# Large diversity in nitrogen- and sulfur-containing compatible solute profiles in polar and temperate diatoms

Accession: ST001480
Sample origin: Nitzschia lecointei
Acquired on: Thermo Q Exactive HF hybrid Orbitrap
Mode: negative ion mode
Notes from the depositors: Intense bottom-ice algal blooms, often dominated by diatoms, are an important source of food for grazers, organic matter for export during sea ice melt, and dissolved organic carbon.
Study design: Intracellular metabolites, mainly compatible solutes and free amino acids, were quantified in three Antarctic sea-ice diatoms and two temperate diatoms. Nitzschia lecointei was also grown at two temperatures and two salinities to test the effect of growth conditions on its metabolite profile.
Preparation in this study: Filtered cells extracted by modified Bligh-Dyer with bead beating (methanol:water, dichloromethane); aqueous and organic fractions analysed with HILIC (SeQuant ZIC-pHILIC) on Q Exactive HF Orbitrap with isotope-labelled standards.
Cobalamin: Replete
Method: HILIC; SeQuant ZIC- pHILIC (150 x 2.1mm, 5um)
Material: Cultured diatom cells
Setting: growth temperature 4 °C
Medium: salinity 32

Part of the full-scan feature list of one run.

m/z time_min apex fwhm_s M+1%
71.013 7.74 2.7e5 28 -
88.003 7.76 1.3e5 11 -
60.869 7.77 6.3e5 16 -
257.734 7.77 1.6e5 5 -
272.082 7.77 1.5e5 30 -
91.021 7.77 1.4e5 14 -
150.067 7.79 3.0e5 10 -
110.035 7.79 1.3e5 14 -
99.019 7.79 1.2e5 7 -
76.969 7.80 7.7e5 43 -
125.899 7.80 1.2e5 27 -
133.051 7.82 1.8e5 12 -
175.062 7.82 1.5e5 6 -
122.035 7.82 1.4e5 8 -
138.066 7.82 1.3e5 7 -
115.039 7.82 9.9e4 15 -
143.107 7.83 1.3e5 8 -
60.957 7.85 3.4e5 45 -
123.901 7.85 2.0e5 21 -
346.872 7.85 1.7e5 5 -
151.062 7.85 1.6e5 12 -
101.023 7.85 1.1e5 10 -
284.268 7.86 1.5e5 20 -
60.957 7.88 2.2e5 8 -
131.083 7.89 2.5e5 11 -
101.060 7.91 1.5e5 29 -
206.163 7.91 1.1e5 27 -
89.023 7.91 1.1e5 36 -
60.967 7.92 7.1e5 11 -
88.039 7.92 1.5e5 16 -
61.017 7.94 5.8e5 8 -
61.115 7.95 5.5e5 7 -
196.028 7.95 1.2e5 6 -
146.024 7.95 1.1e5 14 -
98.966 7.97 5.1e5 9 -
171.139 7.97 1.5e5 20 -
346.872 7.97 1.0e5 12 -
154.045 7.99 3.0e5 14 -
186.078 7.99 1.5e5 9 -
91.021 7.99 1.2e5 12 -
102.055 8.01 4.1e5 24 -
114.019 8.01 1.2e5 17 -
151.062 8.01 8.2e4 8 -
213.784 8.04 1.6e5 13 -
176.817 8.04 1.2e5 13 -
180.812 8.04 8.5e4 6 -
145.051 8.05 5.2e5 7 -
95.024 8.05 2.1e5 21 -
111.055 8.05 1.8e5 16 -
147.067 8.05 1.7e5 9 -
173.082 8.05 1.6e5 12 -
122.035 8.05 1.6e5 9 -
115.075 8.05 1.2e5 41 -
155.500 8.05 8.6e4 5 -
215.781 8.07 1.4e5 8 -
74.024 8.07 1.2e5 12 -
178.815 8.08 1.9e5 19 -
96.008 8.08 1.0e5 8 -
175.062 8.08 8.3e4 7 -
211.786 8.08 8.2e4 7 -
169.833 8.10 5.1e5 31 -
136.051 8.11 3.0e5 7 -
61.010 8.11 1.6e5 20 -
84.008 8.11 1.5e5 27 -
100.039 8.11 1.2e5 12 -
173.828 8.13 8.6e4 9 -
61.017 8.14 4.2e5 7 -
171.831 8.14 2.8e5 25 -
101.023 8.14 8.6e4 7 -
165.019 8.16 2.5e5 30 -
164.035 8.16 1.5e5 32 -
72.992 8.16 1.3e5 37 -
439.053 8.16 1.2e5 70 -
364.576 8.16 7.4e4 10 -
60.869 8.17 4.6e5 5 -
61.005 8.17 2.0e5 11 -
61.017 8.17 1.8e5 9 -
227.501 8.19 1.7e5 32 -
143.107 8.19 1.0e5 24 -
136.891 8.20 7.0e5 50 -
132.867 8.20 6.0e5 13 -
215.129 8.20 1.3e5 7 -
121.029 8.22 1.6e5 35 -
172.830 8.22 1.4e5 12 -
204.086 8.22 1.4e5 22 -
369.065 8.22 1.4e5 18 -
88.003 8.22 8.4e4 19 -
170.832 8.23 2.3e5 11 -
514.127 8.23 1.6e5 9 -
167.836 8.25 5.0e5 31 -
120.056 8.25 2.9e5 4 -
583.128 8.25 1.5e5 8 -
188.093 8.25 1.5e5 14 -
256.910 8.25 1.5e5 16 -
334.989 8.25 1.3e5 20 -
148.952 8.25 1.1e5 6 -
154.505 8.27 1.7e5 18 -
146.045 8.27 1.0e5 20 -
151.025 8.27 7.9e4 8 -
105.018 8.27 7.6e4 8 -
132.867 8.28 7.4e5 14 -
60.967 8.28 3.6e5 6 -
135.894 8.28 2.6e5 48 -
258.908 8.28 1.5e5 15 -
132.899 8.28 1.4e5 52 -
210.931 8.28 1.4e5 22 -
91.021 8.28 1.2e5 7 -
96.008 8.28 1.0e5 6 -
141.001 8.28 9.8e4 18 -
366.090 8.28 9.2e4 6 -
256.094 8.30 2.8e5 21 -
208.934 8.30 2.7e5 20 -
60.978 8.30 1.1e5 13 -
138.019 8.30 7.7e4 6 -
60.983 8.31 7.8e5 8 -
165.981 8.31 9.6e4 13 -
65.013 8.33 4.0e5 8 -
60.979 8.33 1.7e5 19 -
168.836 8.33 1.7e5 36 -
439.071 8.33 1.7e5 76 -
99.019 8.33 1.5e5 22 -
155.910 8.33 1.2e5 37 -
73.028 8.33 1.1e5 19 -
199.170 8.34 9.6e4 7 -
311.169 8.34 7.9e4 7 -
212.960 8.36 6.9e5 32 -
368.958 8.36 2.7e5 39 -
488.991 8.37 1.8e5 23 -
61.010 8.37 1.4e5 28 -
74.024 8.37 9.5e4 6 -
149.046 8.37 9.2e4 6 -
171.139 8.37 7.7e4 6 -
91.029 8.39 4.3e5 16 -
157.051 8.39 2.7e5 9 -
105.045 8.39 2.2e5 9 -
186.078 8.39 1.9e5 13 -
96.056 8.39 1.0e5 6 -
258.976 8.39 1.0e5 20 -
161.083 8.39 8.7e4 6 -
132.056 8.40 7.4e5 15 -
121.051 8.40 3.5e5 12 -
120.056 8.40 3.4e5 15 -
131.035 8.40 3.4e5 8 -
130.040 8.40 3.3e5 14 -
171.067 8.40 3.0e5 13 -
133.051 8.40 2.9e5 12 -
118.040 8.40 2.8e5 15 -
159.067 8.40 1.8e5 16 -
125.035 8.40 1.5e5 12 -
198.078 8.40 1.4e5 14 -
144.056 8.40 1.3e5 6 -
95.024 8.40 1.2e5 11 -
173.083 8.40 1.2e5 19 -
91.021 8.40 7.7e4 31 -
134.864 8.42 5.0e5 106 -
214.957 8.42 2.9e5 35 -
160.051 8.42 1.3e5 8 -
137.891 8.42 8.3e4 44 -
129.892 8.42 7.4e4 8 -
366.090 8.44 6.8e4 8 -
60.869 8.45 3.8e5 14 -
284.268 8.45 9.6e4 31 -
370.955 8.47 2.1e5 16 -
172.830 8.48 7.5e4 7 -
65.997 8.50 3.0e5 6 -
65.013 8.51 5.7e5 4 -
92.024 8.51 5.1e5 6 -
163.062 8.51 3.7e5 6 -
136.051 8.51 3.7e5 5 -
148.051 8.51 3.6e5 4 -
134.035 8.51 3.5e5 6 -
68.013 8.51 3.0e5 6 -
110.035 8.51 2.9e5 4 -
122.035 8.51 2.8e5 5 -
150.067 8.51 2.5e5 6 -
107.024 8.51 2.2e5 8 -
147.067 8.51 2.0e5 16 -
175.062 8.51 2.0e5 24 -
82.029 8.51 2.0e5 8 -
124.051 8.51 1.9e5 6 -
111.019 8.51 1.2e5 14 -
121.040 8.51 1.2e5 19 -
177.078 8.51 1.2e5 20 -
246.057 8.53 3.5e5 84 -
146.024 8.53 6.6e4 5 -
227.501 8.54 1.5e5 17 -
61.998 8.56 9.7e4 7 -
126.903 8.56 7.9e4 6 -
60.973 8.57 9.1e4 7 -
250.922 8.59 2.5e5 60 -
146.045 8.59 1.1e5 19 -
108.901 8.59 6.0e4 13 -
61.001 8.61 6.9e5 18 -
61.027 8.61 1.6e5 22 -
257.939 8.61 1.0e5 18 -
60.983 8.65 6.4e5 9 -
248.925 8.65 2.8e5 61 -
214.081 8.65 1.4e5 24 -
146.072 8.65 9.8e4 14 -
60.869 8.67 3.3e5 8 -
